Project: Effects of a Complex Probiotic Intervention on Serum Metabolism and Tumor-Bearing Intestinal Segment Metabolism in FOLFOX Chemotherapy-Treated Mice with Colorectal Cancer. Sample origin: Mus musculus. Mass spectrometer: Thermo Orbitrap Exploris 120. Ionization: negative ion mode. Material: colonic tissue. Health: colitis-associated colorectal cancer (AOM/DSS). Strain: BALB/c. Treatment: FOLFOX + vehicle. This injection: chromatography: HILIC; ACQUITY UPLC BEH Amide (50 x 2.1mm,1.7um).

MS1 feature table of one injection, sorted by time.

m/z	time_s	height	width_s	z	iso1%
581.912	204	2.7e5	7	-	-
495.944	204	2.3e5	8	-	-
646.875	204	1.8e5	7	-	-
652.436	204	1.7e5	8	-	-
683.911	204	1.7e5	7	-	-
507.925	204	1.7e5	7	-	-
517.451	204	1.6e5	8	-	-
525.467	204	1.5e5	9	-	-
593.893	204	1.3e5	7	-	-
474.939	204	1.2e5	7	-	-
286.973	205	6.5e5	10	-	-
622.914	205	5.6e5	9	-	-
569.932	205	5.0e5	9	-	-
434.947	205	5.0e5	10	-	-
589.928	205	3.3e5	8	-	-
671.932	205	3.2e5	9	-	-
352.944	205	3.1e5	9	-	-
556.942	205	2.6e5	10	-	-
540.911	205	2.5e5	7	-	-
475.948	205	2.2e5	9	-	-
642.910	205	1.9e5	7	-	-
662.906	205	1.8e5	8	-	-
634.894	205	1.4e5	7	-	-
693.927	205	1.3e5	7	-	-
601.907	205	1.3e5	7	-	-
599.454	205	3.6e5	12	-	-
558.453	205	2.1e5	9	2	53
734.926	205	1.4e5	6	2	65
798.900	205	1.2e5	7	-	-
121.029	206	8.1e5	4	-	-
630.929	206	3.5e5	8	-	-
249.996	206	3.1e5	3	-	-
744.909	206	2.0e5	9	-	-
611.435	206	1.7e5	8	-	-
638.945	207	5.4e5	11	-	-
239.076	207	4.3e5	4	-	-
227.066	207	3.6e5	3	-	-
663.915	207	3.5e5	8	-	-
675.896	207	2.1e5	8	-	-
757.899	207	1.4e5	8	-	-
463.968	207	1.4e5	9	-	-
641.441	207	1.3e5	9	-	-
626.936	207	1.3e5	5	-	-
585.934	207	1.3e5	9	-	-
672.433	207	1.2e5	7	-	-
487.929	207	1.2e5	8	-	-
682.444	207	1.2e5	8	-	-
156.027	207	8.2e5	3	-	-
101.980	207	5.4e5	11	-	-
826.911	207	1.8e5	9	-	-
100.985	207	1.8e5	11	-	-
565.938	207	1.4e5	9	-	-
594.959	207	1.3e5	9	2	44
576.972	207	1.2e5	9	-	-
659.920	207	1.2e5	8	-	-
614.956	207	1.2e5	9	-	-
618.919	207	1.2e5	7	-	-
194.905	208	2.1e5	6	-	-
647.941	208	1.2e5	6	-	-
204.970	209	4.4e5	11	-	-
466.952	209	2.0e5	8	-	-
145.970	209	1.5e5	9	-	-
161.056	209	1.5e5	3	-	-
573.953	209	1.6e5	8	-	-
606.939	209	1.6e5	9	-	-
413.960	209	1.4e5	8	-	-
553.957	209	1.3e5	8	-	-
384.949	209	1.2e5	7	-	-
524.937	209	1.2e5	6	-	-
101.024	210	1.5e6	4	-	-
105.037	210	6.2e5	4	-	-
508.963	210	3.6e5	8	-	-
630.958	210	2.1e5	7	-	-
548.955	210	2.0e5	8	-	-
495.964	210	1.8e5	7	-	-
524.993	210	1.8e5	7	-	-
248.998	210	1.7e5	3	-	-
614.927	210	1.6e5	5	-	-
696.930	210	1.6e5	7	-	-
429.992	210	1.6e5	10	-	-
218.077	210	1.5e5	3	-	-
331.001	210	1.4e5	3	-	-
511.995	210	1.3e5	7	-	-
204.033	211	1.3e6	3	-	-
426.960	211	3.5e5	9	-	-
126.056	211	2.9e5	3	-	-
347.989	211	1.5e5	7	-	-
301.043	211	2.5e5	2	-	-
390.100	211	2.3e5	3	-	-
161.045	212	1.3e6	4	1	5
308.098	212	1.1e6	3	1	11
555.075	212	7.1e5	7	1	17
579.036	212	5.5e5	6	1	15
661.039	212	4.8e5	6	1	23
259.093	212	4.2e5	3	-	-
577.057	212	4.0e5	6	1	19
637.078	212	2.9e5	6	1	25
601.018	212	2.2e5	7	-	-
261.054	212	1.8e5	3	-	-
437.013	212	1.7e5	7	-	-
519.016	212	1.6e5	7	-	-
719.081	212	1.4e5	6	-	-
473.072	213	1.5e6	6	1	13
477.117	213	1.5e6	3	1	15
127.051	213	1.4e6	3	-	-
331.049	213	1.3e6	5	1	10
413.051	213	1.2e6	6	1	13
559.120	213	1.1e6	3	1	19
495.054	213	9.2e5	6	1	16
481.162	213	8.7e5	2	-	-
499.099	213	8.5e5	3	1	15
563.165	213	8.1e5	2	-	-
417.096	213	7.7e5	3	1	13
335.093	213	6.7e5	3	-	-
645.168	213	5.9e5	2	-	-
641.123	213	4.6e5	3	-	-
371.041	213	4.1e5	7	-	-
497.034	213	3.8e5	7	-	-
585.147	213	3.8e5	2	-	-
291.130	213	3.6e5	2	-	-
319.077	213	3.1e5	4	-	-
747.087	213	3.1e5	3	-	-
665.084	213	3.0e5	3	-	-
146.059	213	3.0e5	3	-	-
503.144	213	2.9e5	2	-	-
727.171	213	2.7e5	2	-	-
357.075	213	2.7e5	3	-	-
528.203	213	2.6e5	3	-	-
667.150	213	2.5e5	3	-	-
229.043	213	2.5e5	4	-	-
439.078	213	2.4e5	3	-	-
583.081	213	2.4e5	3	1	40
723.126	213	2.2e5	3	-	-
337.088	213	2.1e5	3	-	-
833.134	213	2.0e5	2	-	-
751.131	213	2.0e5	2	-	-
286.101	213	2.0e5	5	-	-
398.089	213	1.8e5	3	-	-
265.020	213	1.8e5	10	-	-
433.070	213	1.7e5	3	-	-
809.174	213	1.6e5	2	-	-
329.085	213	1.6e5	3	-	-
515.073	213	1.6e5	3	-	-
493.091	213	1.4e5	3	-	-
575.094	213	1.3e5	3	-	-
597.076	213	1.2e5	3	-	-
289.038	213	4.2e5	4	-	-
347.022	213	2.1e5	10	-	-
480.092	213	1.6e5	3	-	-
394.044	213	1.4e5	9	-	-
562.095	213	1.3e5	3	-	-
416.026	213	1.3e5	9	-	-
102.056	214	7.5e5	4	-	-
108.093	214	1.8e5	3	-	-
476.047	214	1.8e5	9	-	-
142.998	214	1.7e5	4	-	-
518.094	214	1.3e5	3	-	-
595.010	214	1.2e5	9	-	-
189.012	215	1.5e6	6	1	4
216.023	215	7.0e5	7	-	-
186.038	215	5.4e5	7	-	-
299.096	215	5.2e5	5	1	12
231.059	215	2.9e5	3	-	-
258.070	215	2.0e5	3	-	-
113.035	215	1.8e5	10	-	-
432.046	215	1.6e5	5	-	-
235.030	215	1.5e5	7	-	-
463.102	215	1.3e5	5	-	-
381.099	215	1.2e5	4	-	-
144.027	215	1.2e5	5	-	-
213.048	215	3.4e5	8	-	-
377.054	215	1.6e5	8	-	-
245.113	215	1.4e5	3	-	-
459.057	215	1.3e5	7	-	-
399.036	215	1.2e5	7	-	-
145.050	216	4.8e5	3	-	-
445.129	216	3.6e5	9	1	18
429.025	216	2.2e5	9	-	-
389.999	216	2.0e5	8	-	-
211.083	216	1.6e5	4	-	-
489.047	216	1.4e5	9	-	-
511.028	217	1.5e5	10	-	-
245.076	217	1.4e5	3	-	-
188.067	217	1.3e5	3	-	-
167.065	217	1.3e5	3	-	-
214.048	218	1.1e6	3	-	-
296.051	218	1.9e5	3	-	-
378.053	218	1.6e5	3	-	-
131.034	219	1.0e6	3	-	-
99.008	219	8.9e5	4	-	-
77.054	219	7.3e5	3	-	-
221.003	219	5.6e5	3	-	-
303.006	219	4.0e5	3	-	-
201.996	219	2.9e5	3	-	-
120.038	219	2.6e5	3	-	-
442.991	219	2.1e5	9	-	-
225.029	219	2.1e5	3	-	-
102.027	219	1.7e5	4	-	-
199.022	219	1.6e5	3	-	-
307.051	219	1.4e5	3	-	-
